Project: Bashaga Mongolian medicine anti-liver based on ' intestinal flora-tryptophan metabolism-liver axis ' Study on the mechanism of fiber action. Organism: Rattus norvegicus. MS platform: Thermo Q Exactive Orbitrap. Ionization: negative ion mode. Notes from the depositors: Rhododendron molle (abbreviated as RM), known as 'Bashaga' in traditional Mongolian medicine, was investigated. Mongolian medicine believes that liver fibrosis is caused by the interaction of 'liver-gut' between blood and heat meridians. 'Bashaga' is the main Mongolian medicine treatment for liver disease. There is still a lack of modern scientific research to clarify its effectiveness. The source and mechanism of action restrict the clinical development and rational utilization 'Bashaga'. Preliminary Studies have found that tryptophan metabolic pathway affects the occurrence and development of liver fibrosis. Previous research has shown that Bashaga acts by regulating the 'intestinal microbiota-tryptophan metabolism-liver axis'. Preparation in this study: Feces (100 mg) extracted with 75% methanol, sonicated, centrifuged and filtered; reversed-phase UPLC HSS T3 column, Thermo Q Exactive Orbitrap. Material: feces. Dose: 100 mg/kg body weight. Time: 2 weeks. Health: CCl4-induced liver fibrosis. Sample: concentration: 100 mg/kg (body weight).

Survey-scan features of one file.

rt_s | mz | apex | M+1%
372 | 421.226 | 5.8e4 | -
372 | 325.165 | 5.6e4 | -
372 | 883.500 | 4.8e4 | -
375 | 495.333 | 4.2e5 | 30
375 | 372.166 | 1.9e5 | -
375 | 361.205 | 1.9e5 | -
375 | 185.865 | 1.8e5 | -
375 | 484.276 | 1.3e5 | -
375 | 166.891 | 1.3e5 | -
375 | 578.312 | 1.0e5 | -
375 | 622.188 | 1.0e5 | -
375 | 377.158 | 8.1e4 | -
375 | 281.175 | 7.3e4 | -
375 | 190.858 | 6.7e4 | -
375 | 493.263 | 6.3e4 | -
375 | 500.333 | 5.5e4 | -
375 | 505.281 | 4.0e4 | -
377 | 497.348 | 5.2e5 | 34
377 | 145.861 | 2.4e5 | -
377 | 351.184 | 1.4e5 | -
377 | 279.796 | 7.9e4 | -
377 | 357.264 | 7.5e4 | -
377 | 977.595 | 7.0e4 | -
377 | 509.257 | 5.9e4 | -
379 | 805.559 | 4.9e5 | 44
379 | 541.314 | 4.6e5 | -
379 | 558.304 | 4.3e5 | 34
379 | 495.278 | 3.4e5 | 31
379 | 534.192 | 3.3e5 | -
379 | 653.237 | 2.5e5 | -
379 | 510.325 | 2.5e5 | -
379 | 549.288 | 2.3e5 | 30
379 | 516.150 | 2.3e5 | 34
379 | 554.123 | 2.2e5 | 20
379 | 626.218 | 2.2e5 | -
379 | 508.200 | 2.2e5 | -
379 | 879.633 | 2.1e5 | -
379 | 552.127 | 2.0e5 | 38
379 | 598.191 | 1.9e5 | -
379 | 559.197 | 1.8e5 | -
379 | 837.495 | 1.8e5 | -
379 | 521.242 | 1.5e5 | -
379 | 527.259 | 1.5e5 | -
379 | 571.196 | 1.4e5 | -
379 | 539.215 | 1.4e5 | -
379 | 401.200 | 1.3e5 | -
379 | 492.234 | 1.2e5 | -
379 | 540.307 | 1.2e5 | -
379 | 544.176 | 1.1e5 | -
379 | 385.202 | 9.5e4 | -
379 | 637.140 | 9.3e4 | -
379 | 481.181 | 8.7e4 | -
379 | 489.215 | 8.6e4 | -
379 | 533.348 | 7.7e4 | -
379 | 449.244 | 7.1e4 | -
379 | 391.077 | 7.0e4 | -
379 | 383.242 | 6.3e4 | -
381 | 555.330 | 3.5e5 | -
381 | 287.223 | 3.3e5 | -
381 | 417.228 | 3.2e5 | 28
381 | 640.234 | 3.2e5 | -
381 | 483.273 | 3.1e5 | -
381 | 667.253 | 2.9e5 | -
381 | 391.162 | 1.4e5 | -
381 | 633.271 | 1.4e5 | -
381 | 480.223 | 1.2e5 | -
381 | 243.196 | 1.1e5 | -
381 | 642.232 | 9.6e4 | -
381 | 211.133 | 9.4e4 | -
381 | 498.297 | 9.2e4 | -
381 | 356.047 | 5.7e4 | -
381 | 653.371 | 4.8e4 | -
383 | 501.322 | 4.7e5 | 36
383 | 464.276 | 1.7e5 | -
383 | 563.268 | 1.4e5 | -
383 | 487.174 | 8.6e4 | -
383 | 357.228 | 6.2e4 | -
383 | 553.283 | 4.6e4 | -
383 | 521.311 | 4.2e4 | -
385 | 665.237 | 2.3e5 | -
385 | 455.316 | 2.3e5 | 34
385 | 471.344 | 1.8e5 | -
385 | 570.304 | 1.8e5 | -
385 | 638.218 | 1.5e5 | -
385 | 531.299 | 1.2e5 | -
385 | 433.295 | 1.2e5 | -
385 | 208.936 | 8.8e4 | -
385 | 431.316 | 6.5e4 | -
385 | 351.217 | 5.9e4 | -
385 | 208.059 | 3.7e4 | -
385 | 557.313 | 3.3e4 | -
387 | 507.332 | 3.7e5 | 34
387 | 461.327 | 3.2e5 | 27
387 | 537.289 | 2.2e5 | 32
387 | 500.310 | 2.2e5 | -
387 | 437.240 | 1.9e5 | -
387 | 225.926 | 1.3e5 | -
387 | 436.247 | 1.1e5 | -
387 | 646.168 | 1.0e5 | -
387 | 626.332 | 8.4e4 | -
387 | 427.210 | 8.3e4 | -
387 | 470.322 | 7.4e4 | -
387 | 671.347 | 7.2e4 | -
387 | 325.861 | 5.6e4 | -
387 | 368.280 | 5.0e4 | -
387 | 229.180 | 3.5e4 | -
387 | 209.066 | 3.3e4 | -
390 | 551.304 | 2.2e5 | -
390 | 242.028 | 1.5e5 | -
390 | 343.285 | 9.9e4 | -
390 | 507.278 | 9.0e4 | -
390 | 644.326 | 7.0e4 | -
390 | 543.335 | 5.1e4 | -
390 | 541.374 | 4.8e4 | -
390 | 281.934 | 4.8e4 | -
390 | 506.319 | 4.4e4 | -
390 | 543.299 | 4.4e4 | -
390 | 605.336 | 4.1e4 | -
390 | 589.374 | 3.9e4 | -
390 | 341.233 | 3.8e4 | -
392 | 465.322 | 2.7e5 | 32
392 | 469.296 | 2.6e5 | -
392 | 659.317 | 1.2e5 | -
392 | 265.217 | 1.0e5 | -
392 | 496.412 | 6.4e4 | -
392 | 476.308 | 6.2e4 | -
392 | 618.303 | 5.4e4 | -
392 | 638.330 | 4.1e4 | -
392 | 521.293 | 3.6e4 | -
392 | 465.231 | 3.4e4 | -
392 | 479.284 | 3.1e4 | -
394 | 283.191 | 1.6e5 | -
394 | 389.200 | 1.1e5 | -
394 | 263.165 | 4.5e4 | -
394 | 231.943 | 4.2e4 | -
394 | 375.219 | 3.9e4 | -
394 | 443.301 | 3.6e4 | -
394 | 229.915 | 3.2e4 | -
396 | 453.231 | 5.5e5 | 28
396 | 209.948 | 2.1e5 | 14
396 | 361.242 | 1.7e5 | -
396 | 565.283 | 1.5e5 | -
396 | 257.819 | 1.4e5 | -
396 | 430.040 | 1.2e5 | -
396 | 417.301 | 1.0e5 | 44
396 | 249.113 | 9.4e4 | -
396 | 432.037 | 7.7e4 | -
396 | 507.369 | 5.1e4 | -
396 | 511.364 | 4.4e4 | -
396 | 488.309 | 4.1e4 | -
396 | 363.218 | 4.0e4 | -
396 | 375.184 | 3.9e4 | -
398 | 491.278 | 3.3e5 | 29
398 | 531.332 | 2.9e5 | -
398 | 388.307 | 2.2e5 | 21
398 | 475.343 | 2.1e5 | 36
398 | 287.165 | 1.9e5 | -
398 | 387.254 | 1.5e5 | 20
398 | 631.256 | 1.2e5 | -
398 | 433.259 | 6.8e4 | -
398 | 469.316 | 5.9e4 | -
398 | 777.384 | 5.9e4 | -
398 | 249.848 | 5.4e4 | -
398 | 225.149 | 5.2e4 | -
398 | 540.361 | 3.7e4 | -
398 | 244.896 | 3.3e4 | -
398 | 251.845 | 3.3e4 | -
401 | 445.296 | 3.5e5 | 33
401 | 538.354 | 1.3e5 | -
401 | 510.325 | 1.2e5 | -
401 | 219.845 | 1.1e5 | -
401 | 125.872 | 8.6e4 | -
401 | 235.925 | 8.4e4 | -
401 | 221.842 | 8.1e4 | -
401 | 333.207 | 7.7e4 | -
401 | 417.264 | 7.0e4 | -
401 | 551.268 | 6.7e4 | -
401 | 223.170 | 6.6e4 | -
401 | 383.189 | 5.7e4 | -
401 | 350.237 | 4.8e4 | -
401 | 158.977 | 4.4e4 | -
401 | 291.881 | 4.1e4 | -
401 | 198.808 | 3.8e4 | -
401 | 285.207 | 3.6e4 | -
401 | 338.859 | 3.4e4 | -
401 | 211.921 | 3.4e4 | -
401 | 146.024 | 3.1e4 | -
403 | 433.332 | 4.3e5 | -
403 | 621.400 | 3.5e5 | 38
403 | 483.311 | 3.3e5 | -
403 | 459.311 | 2.7e5 | 33
403 | 295.155 | 1.4e5 | -
403 | 504.369 | 1.0e5 | -
403 | 381.226 | 9.5e4 | -
403 | 523.292 | 9.3e4 | -
405 | 447.311 | 4.8e5 | 33
405 | 503.338 | 4.4e5 | 34
405 | 620.168 | 2.1e5 | 30
405 | 623.325 | 2.0e5 | -
405 | 637.242 | 1.7e5 | 33
